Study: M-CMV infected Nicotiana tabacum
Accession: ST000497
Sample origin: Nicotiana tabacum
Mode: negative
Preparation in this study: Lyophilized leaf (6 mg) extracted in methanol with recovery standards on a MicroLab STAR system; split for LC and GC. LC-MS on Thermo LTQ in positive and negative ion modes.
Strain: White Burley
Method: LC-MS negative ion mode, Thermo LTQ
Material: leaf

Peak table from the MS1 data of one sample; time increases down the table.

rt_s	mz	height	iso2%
40	145.0	5.2e5	-
40	315.1	2.3e4	-
40	291.1	1.8e4	-
40	248.0	1.4e4	-
40	287.1	1.3e4	-
40	249.1	7.5e4	-
40	102.1	6.2e4	-
40	118.1	3.8e4	-
40	318.2	3.4e4	13
40	329.1	3.0e4	-
40	370.0	3.0e4	-
40	286.1	1.7e4	-
40	557.0	1.6e4	-
40	515.7	1.1e4	-
40	554.1	1.0e4	-
41	186.1	6.9e5	3
41	332.2	1.6e5	-
41	325.1	1.1e5	6
41	373.1	9.1e4	11
41	149.1	6.9e4	19
41	232.0	2.4e4	-
41	411.1	2.4e4	-
41	362.9	2.2e4	-
41	311.1	2.1e4	-
41	168.2	1.6e4	-
41	305.2	1.4e4	-
41	550.0	1.2e4	-
41	185.2	2.0e5	-
41	366.0	1.4e5	-
41	372.2	4.1e4	-
41	123.1	3.2e4	-
41	184.3	3.1e4	-
41	365.2	3.1e4	-
41	222.2	2.9e4	-
41	404.0	2.6e4	-
41	341.1	2.2e4	-
41	224.1	1.7e4	-
41	371.0	1.6e4	-
41	166.1	1.1e4	-
41	179.1	1.1e6	2
41	133.0	1.7e5	-
41	359.0	6.8e4	-
41	89.1	6.0e4	-
41	215.1	4.0e4	29
41	119.0	4.0e4	-
41	225.1	2.7e4	-
41	88.1	2.1e4	-
41	143.1	1.8e4	-
42	242.1	3.7e4	-
42	101.0	2.2e4	-
42	121.0	1.5e4	-
42	397.0	1.5e4	-
42	87.0	5.3e4	-
42	207.8	3.5e4	-
42	279.0	2.7e4	-
42	226.0	1.3e4	-
43	128.1	4.2e4	-
43	175.1	2.6e4	-
43	164.1	1.2e4	-
43	337.2	1.0e4	-
43	154.1	4.0e4	-
43	103.0	2.7e4	-
43	364.1	2.4e4	-
43	173.1	2.2e4	-
43	129.1	1.5e4	-
44	91.0	4.0e4	-
44	137.1	1.2e4	-
44	161.0	1.0e5	-
44	355.2	1.2e4	-
45	114.1	2.8e4	-
45	415.3	7.4e4	4
45	453.2	1.1e4	-
46	253.1	4.4e4	-
46	160.2	2.1e4	-
47	158.0	1.5e4	-
48	188.1	2.6e4	-
49	173.0	2.3e4	-
49	341.2	1.2e5	4
49	363.1	1.1e4	-
52	116.1	6.3e4	-
53	311.0	2.1e4	-
53	174.1	1.4e4	-
57	329.1	1.3e4	5
59	122.1	1.3e4	-
61	222.7	1.1e4	-
62	395.0	4.8e4	9
62	197.0	3.3e4	-
64	151.0	3.9e5	5
64	208.9	2.6e4	22
64	343.0	1.9e4	29
67	279.1	1.3e4	-
70	246.9	5.4e4	-
71	218.0	1.3e5	7
71	180.0	5.3e4	7
72	168.0	4.3e4	-
74	150.0	2.0e4	-
74	187.0	1.9e4	-
75	242.0	1.3e4	-
77	244.0	3.2e4	7
80	328.9	1.6e4	-
